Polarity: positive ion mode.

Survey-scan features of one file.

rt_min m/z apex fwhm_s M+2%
0.29 203.223 6.0e4 2 -
0.31 110.008 2.2e5 2 -
0.31 128.019 1.5e5 2 -
0.31 241.999 5.9e4 1 -
0.31 123.039 4.4e4 2 15
0.31 223.990 3.5e4 1 -
0.31 112.005 2.8e4 2 -
0.31 111.009 2.6e4 2 -
0.32 130.085 9.2e4 1 -
0.32 147.111 2.6e4 1 -
0.32 304.894 5.0e4 2 -
0.32 191.075 4.1e4 2 -
0.33 207.051 5.8e4 1 -
0.33 320.869 5.0e4 1 -
0.33 359.002 3.6e4 1 -
0.33 343.027 3.2e4 1 -
0.33 336.845 2.6e4 2 -
0.33 258.900 2.3e5 1 -
0.33 122.924 2.3e5 1 -
0.33 478.840 1.9e5 1 18
0.33 206.886 1.3e5 1 -
0.33 494.813 1.3e5 1 -
0.33 410.850 1.2e5 1 -
0.33 462.865 1.2e5 1 -
0.33 242.926 1.1e5 1 -
0.33 190.911 1.1e5 1 -
0.33 394.878 1.1e5 1 -
0.33 546.827 6.7e4 1 -
0.33 426.824 6.4e4 1 -
0.33 614.816 5.5e4 1 -
0.33 562.804 5.2e4 1 -
0.33 630.789 5.0e4 1 -
0.33 290.846 4.5e4 1 -
0.33 698.777 4.3e4 1 -
0.33 446.890 4.1e4 2 -
0.33 530.854 4.1e4 1 -
0.33 342.862 4.1e4 1 -
0.33 510.789 4.0e4 1 -
0.33 766.766 3.8e4 1 -
0.33 682.805 3.7e4 1 -
0.33 378.900 3.7e4 1 -
0.33 598.841 3.1e4 1 -
0.33 496.811 3.0e4 1 -
0.33 750.789 3.0e4 1 -
0.33 326.887 2.7e4 1 -
0.33 714.752 2.7e4 1 -
0.33 646.764 2.6e4 1 -
0.33 834.754 2.6e4 1 -
0.33 260.899 2.6e4 1 -
0.34 235.056 4.6e4 2 -
0.34 251.029 3.9e4 1 -
0.34 201.933 5.6e4 2 -
0.35 222.028 9.1e4 2 -
0.35 296.066 8.0e4 1 -
0.35 104.106 9.3e5 2 -
0.35 203.054 5.6e5 2 -
0.35 175.119 3.2e5 2 -
0.35 206.054 5.2e4 2 -
0.35 433.217 3.2e4 1 -
0.35 204.054 2.9e4 2 -
0.35 169.985 2.8e4 1 -
0.36 184.074 7.4e5 1 -
0.36 130.048 3.0e5 1 -
0.36 258.110 9.9e4 1 -
0.36 253.007 3.7e4 2 -
0.36 84.042 3.4e4 2 -
0.36 162.113 1.8e6 2 -
0.36 365.107 9.5e4 2 -
0.36 148.060 7.3e4 2 -
0.36 381.081 6.5e4 2 8
0.37 98.983 2.7e5 2 -
0.37 118.086 1.9e5 2 -
0.37 132.077 2.8e6 2 -
0.38 90.053 2.7e5 2 -
0.38 527.163 1.4e5 3 3
0.38 449.079 9.0e4 2 9
0.38 543.134 8.3e4 2 9
0.38 146.116 8.1e4 2 -
0.38 132.343 6.4e4 1 -
0.38 114.065 4.4e4 2 -
0.38 427.099 3.4e5 2 7
0.38 465.052 8.7e4 2 14
0.38 298.052 3.2e4 2 -
0.39 144.101 3.6e5 1 -
0.39 689.215 6.3e4 2 6
0.39 705.191 3.9e4 2 11
0.40 277.103 1.2e5 2 -
0.40 160.131 8.9e4 1 -
0.40 363.187 5.9e4 2 -
0.40 152.056 5.0e4 2 -
0.40 136.059 3.1e4 2 -
0.40 188.127 2.9e4 1 -
0.40 192.159 7.2e4 2 -
0.41 204.123 1.4e6 2 1
0.41 134.116 4.3e4 3 -
0.43 136.929 2.7e4 9 -
0.44 177.957 1.1e5 8 -
0.44 265.023 3.1e4 9 -
0.52 84.959 9.5e5 1 -
0.52 298.043 1.0e5 2 -
0.52 279.095 6.8e4 1 -
0.52 316.054 3.6e4 2 -
0.52 241.979 3.3e4 2 -
0.52 88.952 2.9e4 2 -
0.53 277.103 1.1e5 2 -
0.53 152.056 8.3e4 2 -
0.53 136.059 3.2e4 2 -
0.54 161.011 5.9e4 1 -
0.55 192.159 5.6e4 2 -
0.55 174.992 1.2e5 3 -
0.55 219.017 1.1e5 2 -
0.55 188.021 2.7e4 3 -
0.55 237.027 2.6e4 2 -
0.56 169.034 1.6e5 2 -
0.56 113.963 2.9e4 201 4
0.56 204.123 1.1e6 2 1
0.57 134.117 6.9e4 2 -
0.57 123.056 9.1e5 2 -
0.58 133.031 7.3e4 3 -
0.58 150.056 3.2e4 3 -
0.60 137.047 3.3e6 3 -
0.60 159.027 1.6e5 3 -
0.60 220.999 1.5e5 3 -
0.60 119.035 7.1e4 3 -
0.60 137.318 6.7e4 2 -
0.60 110.034 2.6e4 2 -
0.68 153.039 1.3e5 3 -
0.68 130.048 3.1e4 3 -
0.68 290.132 2.8e4 2 -
0.74 202.180 8.0e5 4 1
0.75 141.958 3.0e4 80 -
0.77 206.046 2.7e4 5 6
0.81 329.027 5.6e4 5 3
0.82 267.059 7.2e4 5 -
0.84 136.073 1.3e5 4 -
0.84 165.054 1.0e5 4 -
0.84 182.081 9.8e4 4 -
0.84 123.042 5.9e4 4 -
0.84 119.048 5.0e4 4 -
0.85 147.042 3.8e4 4 -
0.99 132.100 2.7e4 4 -
0.99 216.053 2.6e4 3 -
1.01 613.158 4.6e4 4 11
1.01 307.084 3.1e5 5 -
1.01 326.057 9.0e4 6 -
1.01 308.083 3.4e4 6 -
1.01 345.030 3.1e4 6 -
1.02 214.918 1.1e6 2 -
1.02 84.959 1.1e6 1 -
1.02 186.923 2.3e5 2 -
1.02 238.885 1.2e5 2 -
1.02 232.929 1.1e5 2 -
1.02 298.043 1.1e5 1 -
1.02 279.094 6.3e4 2 -
1.02 316.053 4.0e4 1 -
1.23 268.103 2.4e5 5 1
1.23 136.061 7.1e4 5 -
1.23 290.085 3.5e4 5 -
1.30 110.008 3.0e4 96 -
1.34 236.070 3.1e4 42 -
1.44 152.056 1.5e5 6 -
1.45 559.150 1.0e6 5 2
1.45 291.070 5.8e5 8 1
1.45 307.044 1.2e5 10 7
1.45 353.038 8.2e4 6 -
1.45 220.999 5.1e4 6 -
1.45 559.392 4.0e4 5 -
1.46 137.047 1.8e6 6 -
1.52 214.918 1.1e6 1 -
1.52 84.959 9.9e5 1 -
1.52 186.923 2.2e5 2 -
1.52 344.878 1.9e5 3 -
1.52 238.885 1.1e5 2 -
1.52 298.043 1.1e5 1 -
1.52 232.928 1.0e5 2 -
1.52 279.095 6.3e4 2 -
1.52 241.979 3.6e4 1 -
1.52 88.951 2.8e4 1 -
1.53 214.090 7.1e4 354 -
1.65 158.026 3.0e4 447 -
1.75 143.996 1.2e5 60 -
1.77 188.066 8.0e4 4 1
1.83 246.206 3.0e4 3 -
1.85 299.154 3.7e4 3 -
1.89 263.068 3.5e4 4 -
1.90 120.082 1.7e6 3 -
1.90 166.086 2.9e5 3 -
1.90 103.055 2.0e5 2 -
1.90 250.038 3.0e4 3 -
1.90 95.049 2.8e4 3 -
1.91 246.206 3.8e4 2 -
1.93 367.149 3.3e4 2 3
2.01 364.875 3.8e4 2 -
2.02 214.918 1.1e6 1 -
2.02 84.959 9.9e5 1 -
2.02 186.923 2.1e5 1 -
2.02 344.878 1.9e5 2 -
2.02 298.043 8.6e4 1 -
2.02 279.095 6.0e4 1 -
2.02 241.980 4.0e4 3 -
2.02 316.054 3.1e4 1 -
2.02 88.952 2.9e4 2 -
2.09 403.716 3.1e4 2 -
2.10 172.073 1.4e6 2 -
2.10 128.047 3.6e5 2 -
2.10 347.864 3.3e4 2 -
2.11 344.603 5.4e4 2 -
2.11 283.651 4.4e4 2 -
2.12 230.141 9.4e4 2 -
2.13 279.157 1.2e5 3 -
2.17 506.465 3.2e4 2 -
2.22 315.151 2.4e6 2 3
2.22 315.470 4.2e4 2 -
2.22 386.703 3.5e4 2 -
2.22 270.090 3.1e4 2 -
2.23 337.130 5.1e4 3 -
2.23 430.705 1.2e6 2 -
2.23 365.213 3.5e5 2 -
2.23 300.124 1.7e5 2 -
2.23 449.679 1.1e5 2 -
2.23 430.917 6.0e4 2 -
2.23 517.260 4.6e4 2 4
2.23 441.695 3.6e4 2 -
2.23 384.185 3.2e4 2 -
2.24 302.195 8.0e4 2 -
2.24 621.761 1.6e5 2 -
2.24 610.768 8.1e4 2 -
2.24 607.754 4.5e4 2 -
2.24 618.750 3.3e4 2 -
2.24 661.239 2.9e4 2 -
2.25 588.787 2.2e5 2 -
2.25 405.512 8.1e4 2 -
2.25 599.775 3.0e4 2 -
2.26 391.231 1.3e5 2 -
2.27 470.229 7.0e4 2 -
2.27 309.694 4.8e4 2 -
2.27 432.716 4.4e4 2 -
2.27 715.826 4.0e4 2 -
2.29 366.218 3.0e4 2 -
2.30 261.130 8.9e4 3 -
2.30 297.920 8.3e4 2 -
2.30 396.890 8.3e4 2 -
2.30 298.172 5.2e4 2 -
2.32 325.533 3.6e4 2 -
2.32 439.725 5.0e4 2 -
2.32 401.250 4.8e4 2 -
2.33 146.060 6.0e4 2 -
2.33 485.357 2.8e4 2 -
2.34 188.071 3.9e5 2 1
2.34 178.133 3.3e4 2 -
2.34 118.065 3.3e4 2 -
2.35 815.328 2.8e4 2 11
2.35 424.720 2.7e4 2 -
2.38 430.246 3.3e4 2 -
2.42 453.728 4.9e4 2 -
2.43 423.745 4.8e4 2 -
2.43 464.569 2.5e4 2 -
2.44 305.158 8.1e4 2 -
2.46 626.788 2.7e4 2 -
2.48 458.586 6.4e4 2 -
2.49 370.209 5.2e4 2 -
2.49 554.808 3.1e4 2 -
2.50 490.780 3.5e4 2 -
2.50 460.276 3.2e4 1 -
2.50 379.711 2.7e4 2 -
2.51 445.242 4.7e4 2 -
2.51 501.770 2.7e4 2 -
2.52 214.918 1.2e6 1 -
2.52 84.959 9.8e5 1 -
2.52 344.878 2.1e5 3 -
2.52 232.929 1.2e5 1 -
2.52 298.043 7.4e4 2 -
2.52 279.095 6.6e4 1 -
2.52 316.054 2.7e4 2 -
2.52 653.304 3.7e4 2 -
2.53 510.585 2.4e5 2 -
2.53 523.234 3.0e4 2 -
2.53 765.369 2.9e4 2 -
2.55 482.250 3.3e4 2 -
2.56 349.182 7.4e4 2 -
2.56 327.201 3.4e4 2 -
2.60 827.922 5.9e4 2 -
2.60 828.424 5.6e4 2 -
2.60 709.653 2.9e4 2 -
2.61 709.937 1.3e5 2 -
2.61 710.078 1.2e5 2 -
2.61 710.220 9.1e4 2 -
2.61 709.795 8.9e4 2 -
2.61 828.089 8.3e4 2 -
2.61 710.362 5.5e4 2 -
2.61 621.448 3.0e4 2 -
2.61 621.322 2.9e4 3 -
2.61 710.505 2.7e4 2 -
2.61 316.212 1.2e5 2 2
2.62 492.767 4.0e4 3 -
2.62 516.777 2.3e5 2 -
2.62 357.504 6.0e4 2 -
2.62 590.257 3.9e4 2 8
2.62 492.518 3.7e4 2 -
2.62 535.750 3.0e4 2 -
2.63 430.264 7.7e4 2 6
2.63 492.772 3.2e4 3 -
2.63 351.701 5.5e4 3 -
2.63 617.316 3.5e4 3 -
2.64 333.702 2.7e4 2 -
2.65 395.215 4.9e4 2 -
2.66 393.208 5.5e4 2 -
2.66 479.602 3.2e4 2 -
2.67 388.255 4.0e4 2 -
2.68 397.227 5.1e4 2 -
2.68 397.480 4.4e4 2 -
2.68 529.300 4.1e4 2 -
2.69 642.317 2.6e4 2 -
2.70 554.037 4.1e4 2 -
2.70 553.787 3.3e4 2 -
2.72 546.291 6.7e4 2 -
2.72 511.757 5.3e4 2 -
2.72 511.507 4.6e4 2 -
2.72 551.631 3.4e4 2 -
2.72 681.676 2.6e4 2 -
2.73 556.297 8.0e4 3 -
2.75 432.281 5.2e4 2 -
2.75 437.235 5.0e4 2 -
2.78 397.227 8.6e4 2 -
2.78 502.265 2.8e4 2 -
2.78 248.223 7.5e4 2 -
2.79 644.994 3.1e4 2 -
2.84 721.278 4.9e4 2 -
2.84 476.306 4.4e4 2 -
2.84 481.261 3.2e4 2 -
2.84 740.250 2.6e4 2 -
2.84 717.831 5.0e4 3 -
2.85 717.995 8.0e4 3 -
2.85 615.568 4.3e4 3 -
2.85 861.591 4.2e4 3 -
2.85 861.388 3.8e4 3 -
2.86 615.710 5.1e4 3 -
2.86 615.852 4.4e4 3 -
2.86 861.788 3.6e4 3 -
2.86 748.843 3.1e4 4 -
2.86 493.915 3.0e4 2 -
2.86 510.941 3.0e5 2 -
2.86 765.906 6.5e4 2 -
2.86 523.590 5.1e4 2 -
2.86 615.995 3.0e4 3 -
2.86 392.948 2.9e4 2 10
2.87 749.003 5.2e4 3 -
2.87 452.251 4.2e4 2 -
2.87 642.150 3.4e4 3 -
2.87 393.201 8.1e4 2 -
2.87 436.662 6.7e4 2 -
2.87 749.168 6.5e4 3 -
2.87 642.296 4.0e4 3 -
2.87 457.772 3.6e4 2 -
2.87 457.520 3.2e4 2 -
2.87 643.816 2.6e4 2 -
2.88 393.452 6.0e4 2 -
2.88 623.064 4.9e4 2 -
2.88 749.505 4.3e4 3 -
2.88 622.812 3.7e4 2 -
2.88 642.432 3.4e4 3 -
2.88 642.576 2.6e4 3 -
2.91 520.333 3.7e4 2 -
2.91 423.258 2.9e4 2 -
2.91 525.286 2.6e4 3 -
2.92 577.299 5.4e4 2 4
2.93 471.259 3.2e4 2 -
2.93 471.010 3.0e4 2 -
2.93 487.390 3.5e4 2 -
2.95 709.844 1.4e5 2 -
2.95 486.216 4.7e4 2 -
2.95 400.243 4.4e4 2 -
2.95 599.851 3.4e4 2 -
2.95 610.845 2.6e4 2 -
2.95 537.802 4.4e4 2 -
2.96 529.403 9.0e5 2 3
2.96 265.206 3.1e5 2 -
2.96 529.633 3.8e4 2 -
2.97 761.145 5.1e4 2 -
2.97 609.117 4.7e4 2 -
2.97 609.319 4.3e4 2 -
2.97 564.358 3.0e4 2 -
2.97 760.896 2.9e4 2 -
2.97 608.915 2.8e4 3 -
2.98 761.393 4.4e4 2 -
2.98 425.498 3.9e4 2 -
2.98 425.751 3.3e4 2 -
2.98 566.996 2.9e4 3 -
2.99 459.482 1.5e5 2 -
2.99 459.229 1.3e5 2 -
2.99 611.968 5.5e4 2 -
2.99 459.982 2.8e4 2 -
3.00 553.297 1.1e5 2 -
3.01 539.959 1.4e5 2 -
3.01 809.431 3.6e4 2 -
3.01 596.798 2.8e4 2 -
3.02 214.918 1.1e6 1 -
3.02 84.959 9.3e5 1 -
3.02 344.878 2.1e5 2 -
3.02 298.043 6.0e4 1 -
